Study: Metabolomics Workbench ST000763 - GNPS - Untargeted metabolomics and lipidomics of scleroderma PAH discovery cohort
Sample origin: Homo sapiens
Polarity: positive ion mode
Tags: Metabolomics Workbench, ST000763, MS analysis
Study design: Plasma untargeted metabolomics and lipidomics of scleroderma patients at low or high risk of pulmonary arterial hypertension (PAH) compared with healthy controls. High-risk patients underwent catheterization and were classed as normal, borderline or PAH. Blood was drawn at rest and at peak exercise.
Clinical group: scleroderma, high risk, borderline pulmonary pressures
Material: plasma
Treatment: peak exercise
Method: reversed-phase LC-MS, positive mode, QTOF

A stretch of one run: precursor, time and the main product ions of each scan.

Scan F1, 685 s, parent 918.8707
575.5018(155), 577.5187(21), 603.5337(35), 617.5806(46), 619.6021(441), 621.6173(566), 645.6170(761), 647.6342(214), 673.6434(52), 901.8542(115), 918.8827(999)

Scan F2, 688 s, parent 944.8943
369.3521(17), 575.5015(20), 601.5168(117), 645.6176(528), 647.6306(724), 671.6340(145), 673.6499(80), 927.8737(164), 944.8932(999)

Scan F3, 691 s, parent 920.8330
367.3354(29), 369.3535(57), 623.5752(999), 647.5757(202), 920.8441(773)

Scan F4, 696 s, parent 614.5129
55.0571(6), 83.0862(13), 100.1128(253), 252.9859(13), 266.9988(19), 281.0144(65), 295.0300(22), 309.0399(9), 309.0819(8), 521.2578(5), 549.3242(14), 551.3073(8), 563.3433(61), 579.3745(88), 579.5312(11), 597.3872(34), 597.4542(9), 614.5156(999)

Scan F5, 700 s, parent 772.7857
97.1023(28), 100.1131(34), 111.1167(25), 125.1325(26), 184.0728(57), 279.2316(41), 298.2727(47), 419.3876(20), 475.5237(455), 492.5467(73), 517.4985(27), 571.6185(45), 643.6456(41), 755.7628(894), 772.7906(999)

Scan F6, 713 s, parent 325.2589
84.0812(86), 88.1136(999), 89.1170(21), 100.1155(30), 127.0853(85), 139.0153(71), 181.0608(147), 182.0556(81), 182.0899(30), 196.1449(126), 198.1604(42), 198.9977(21), 220.9736(34), 222.9644(22), 222.9740(51), 223.1084(180), 223.9834(34), 224.1116(79), 224.1378(90), 238.1183(35), 238.1552(197), 240.1623(23), 242.1514(35), 242.1867(228), 264.9849(398), 265.0161(24), 265.0317(24), 265.9562(25), 266.1554(37), 266.1888(61), 283.1805(146), 325.2594(841)

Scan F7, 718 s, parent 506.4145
88.1142(179), 100.1192(43), 102.1305(66), 116.1062(83), 116.1443(999), 239.1516(26), 288.1283(39), 419.2719(47), 423.2441(35), 446.2330(60), 447.2174(24), 453.2207(73), 471.2327(68)

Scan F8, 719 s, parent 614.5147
83.0876(12), 100.1133(250), 133.0878(7), 238.9625(7), 252.9859(19), 267.0009(19), 268.9707(6), 281.0132(59), 295.0309(30), 309.0458(17), 309.0789(7), 415.2463(7), 459.0117(6), 489.0560(5), 521.2512(8), 533.2997(9), 549.3210(15), 549.3422(6), 551.3018(12), 554.3354(8), 561.3670(6), 563.3391(67), 567.3399(7), 579.3732(72), 579.4390(7), 579.5437(17), 581.3237(8), 596.3828(8), 597.3787(21), 597.4576(25), 614.5162(999)

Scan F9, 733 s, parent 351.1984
80.9482(42), 84.0819(85), 88.1135(355), 100.1144(139), 104.9928(355), 105.0320(142), 107.9675(112), 127.0849(217), 128.9534(123), 143.1541(37), 155.0840(115), 169.9675(121), 186.9948(791), 196.1487(86), 197.1306(173), 205.0189(88), 247.0473(97), 250.1559(73), 255.9056(25), 256.9062(173), 263.0545(713), 268.1298(76), 268.1661(101), 268.9989(999), 272.9747(268), 274.9817(179), 288.9031(210), 290.9189(53), 291.0958(26), 298.9127(267), 306.9562(81), 309.1585(326), 309.1917(108), 316.9315(82), 333.9518(254), 333.9732(113)

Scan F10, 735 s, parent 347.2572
88.1134(213), 98.9859(520), 100.1127(206), 128.9575(226), 139.0028(211), 169.9660(251), 170.9694(144), 174.9937(191), 175.9996(274), 181.0196(166), 182.9685(167), 183.0140(270), 186.9900(235), 187.9963(207), 199.0582(204), 220.9708(245), 226.9735(321), 227.0558(145), 242.9563(343), 243.0039(193), 243.0582(150), 244.0401(258), 252.0005(175), 254.0008(405), 264.1685(246), 264.9816(134), 284.9024(162), 286.9609(128), 287.0230(442), 287.0860(326), 294.9159(142), 302.9776(574), 312.9339(426), 328.9966(175), 329.9613(562), 330.0066(999)

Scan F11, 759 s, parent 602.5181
88.0771(538), 88.1131(999), 100.1133(33), 525.2130(110), 537.2610(82), 542.2448(35)

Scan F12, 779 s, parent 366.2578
88.0764(27), 88.1136(478), 100.1130(27), 181.0587(28), 201.0452(101), 223.1086(42), 263.0187(21), 279.0931(999), 324.1922(35), 331.2492(23), 366.2556(187)

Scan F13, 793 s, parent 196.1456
54.9406(55), 69.9628(168), 71.9419(130), 112.0507(45), 113.9512(999), 137.1113(25), 154.0989(87), 154.9771(956), 196.1452(284)

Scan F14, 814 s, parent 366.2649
88.0759(29), 88.1134(467), 100.1130(23), 201.0470(118), 223.1068(47), 279.0932(999), 282.1850(26), 283.1757(22), 296.9130(20), 324.1934(31), 331.2458(22), 331.2634(21), 366.2680(118)

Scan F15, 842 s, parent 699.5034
120.9669(21), 429.2306(21), 579.5334(708), 601.5173(999), 639.1584(34)

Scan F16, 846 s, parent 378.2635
100.1133(193), 201.0475(95), 255.9822(22), 256.9657(84), 257.9279(58), 257.9672(123), 279.0933(999), 295.1753(31), 297.0091(42), 334.0029(22)

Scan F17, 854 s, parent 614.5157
83.0862(12), 100.1130(247), 238.9733(6), 252.9843(13), 267.0000(15), 281.0163(46), 295.0298(21), 297.0124(6), 309.0473(14), 313.2687(7), 549.3350(7), 551.3107(9), 563.3427(68), 579.3756(66), 579.5285(5), 597.3776(18), 597.4387(16), 597.4646(6), 614.5150(999)

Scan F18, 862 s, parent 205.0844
63.9304(130), 78.9527(92), 98.0991(73), 102.9680(30), 103.0095(30), 103.9571(30), 104.9561(46), 119.9817(114), 122.9408(222), 127.9556(520), 128.9558(472), 145.0154(54), 146.9109(63), 163.9681(703), 164.0368(67), 169.9666(909), 170.9675(999), 172.0038(58), 186.9917(538), 187.9931(417)

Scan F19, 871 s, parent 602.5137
88.0772(361), 88.1132(999), 525.2208(60)

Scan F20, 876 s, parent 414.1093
88.0760(135), 88.1134(999), 100.1118(20), 102.1296(46), 128.9545(23), 266.0316(52), 336.9105(31), 353.8877(25), 353.9449(129), 378.9190(388), 396.9313(90), 414.1129(266)

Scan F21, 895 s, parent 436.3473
84.0836(101), 88.1141(198), 100.1134(169), 102.1297(64), 104.9978(65), 113.1329(34), 127.0865(95), 149.0238(996), 167.0271(41), 167.0374(41), 169.9073(41), 213.9338(31), 252.1386(50), 263.0499(137), 263.0613(34), 271.9748(312), 279.1568(193), 332.0341(77), 337.1829(97), 349.2260(148), 353.1960(297), 353.2181(79), 353.2386(99), 357.9348(60), 375.9732(61), 391.2843(999), 419.3174(226)

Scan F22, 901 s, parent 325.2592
84.0813(83), 88.1134(999), 100.1123(21), 107.9662(22), 113.0611(22), 127.0865(39), 128.9553(24), 139.0118(74), 141.0320(25), 155.0819(26), 181.0647(84), 182.0807(28), 196.1417(29), 198.1239(49), 205.0513(30), 208.1717(40), 220.9708(52), 222.9801(119), 223.1057(192), 224.1091(94), 224.1428(31), 224.1784(47), 238.1548(182), 239.1478(32), 241.1272(32), 242.1485(54), 242.1869(97), 264.9716(113), 264.9901(289), 265.0717(34), 281.0291(23), 283.1682(82), 283.1808(35), 307.2167(37), 325.2616(577)

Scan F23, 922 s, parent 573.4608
59.0636(252), 261.1158(23), 413.2617(29), 415.2755(30), 455.2226(31), 538.3312(42), 573.4658(999)

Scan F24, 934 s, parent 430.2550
83.0860(21), 88.1138(363), 100.1136(773), 102.1282(999), 155.9648(43), 222.9071(34), 262.9878(157), 325.9064(185), 344.9792(42), 369.9283(44)

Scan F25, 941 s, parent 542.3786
222.9977(24), 225.0060(427), 235.0229(37), 235.0347(50), 253.0349(123), 495.3003(36), 507.3389(999), 524.3771(56), 525.3317(37)

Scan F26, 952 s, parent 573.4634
59.0630(213), 183.1862(20), 261.1024(6), 261.1161(6), 453.1845(23), 513.2509(33), 522.2963(8), 573.4638(999)

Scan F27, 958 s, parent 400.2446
74.0978(100), 88.0771(212), 88.1134(999), 100.1154(43), 128.9554(37), 220.9223(31), 227.0246(27), 271.1531(49), 279.9321(40), 312.0059(26), 338.9597(38), 339.9693(121), 341.0844(44), 341.1783(22), 383.2203(20), 383.2820(29)

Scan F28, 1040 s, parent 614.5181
55.0571(6), 83.0867(15), 100.1132(243), 133.0857(6), 252.9813(14), 266.9996(22), 281.0148(62), 295.0317(21), 309.0438(10), 309.0861(9), 521.2624(8), 549.3257(10), 563.3425(73), 579.3716(86), 579.5320(7), 597.3846(31), 597.4417(7), 614.5164(999)

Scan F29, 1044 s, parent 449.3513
59.0635(999), 328.9786(48), 350.3393(86), 366.2101(138), 389.0129(91)

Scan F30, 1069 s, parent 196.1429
71.9429(165), 79.0418(29), 84.0857(119), 95.0264(63), 112.0494(249), 113.9515(363), 137.0283(76), 137.1012(380), 154.0691(161), 154.0978(513), 154.9779(626), 179.0906(54), 196.1451(999)

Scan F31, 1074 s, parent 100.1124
53.0426(39), 55.0579(999), 83.0878(698), 100.1144(534)

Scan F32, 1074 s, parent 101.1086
55.0571(171), 56.0609(257), 59.0628(250), 60.0531(7), 83.0873(40), 84.0906(270), 101.1104(999)

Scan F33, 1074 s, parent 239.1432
77.0407(18), 81.0681(73), 84.0438(19), 85.0411(37), 98.9770(40), 105.0352(83), 110.0251(85), 127.0439(46), 127.0492(69), 128.0371(23), 154.0904(50), 155.0470(354), 155.0784(101), 163.0755(345), 170.0766(27), 170.0844(80), 197.0947(471), 239.1460(999)

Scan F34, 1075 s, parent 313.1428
91.0551(663), 143.0409(53), 149.0224(999), 164.9184(114), 205.0848(357), 226.0811(33), 313.1410(255)

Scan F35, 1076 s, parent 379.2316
100.1162(126), 154.9285(299), 193.1243(100), 194.0610(100), 202.0545(77), 214.9562(999), 214.9868(26), 236.1355(83), 256.9680(87), 256.9884(29), 257.0067(115), 258.8448(29), 258.9425(29), 274.8971(50), 279.0932(642), 280.0944(613), 280.1177(60), 296.1993(93), 320.2036(129), 379.2330(619)

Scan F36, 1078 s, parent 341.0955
98.9733(12), 128.9474(10), 132.9276(14), 151.0604(15), 152.0641(33), 158.9040(199), 165.0681(54), 166.0761(19), 174.9654(12), 175.0118(32), 176.9220(32), 194.9191(17), 218.9155(18), 218.9326(26), 218.9633(71), 220.9272(13), 220.9446(13), 228.0907(54), 229.0405(113), 236.9318(37), 236.9649(18), 238.8797(69), 247.0536(37), 254.8560(57), 265.0683(58), 280.8474(15), 280.9087(30), 280.9308(15), 280.9519(10), 280.9615(25), 296.8678(26), 296.8901(51), 296.9635(26), 304.8937(31), 322.9060(102), 341.0941(999)

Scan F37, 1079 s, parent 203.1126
82.9992(999), 101.0082(274), 102.9557(33), 128.9547(146), 142.9802(77), 143.0184(230), 143.0359(77), 143.0556(601)

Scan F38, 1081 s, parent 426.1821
83.0864(47), 83.0934(38), 100.1133(999), 217.9080(49), 278.0316(55), 324.9514(60), 365.8915(111), 365.9658(127), 366.0360(48), 381.8805(65), 381.9412(32), 426.1840(171)

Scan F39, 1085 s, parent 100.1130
53.0426(43), 55.0579(999), 83.0877(695), 100.1139(580)

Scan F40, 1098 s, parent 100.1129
53.0420(42), 55.0579(999), 83.0874(731), 100.1136(638)
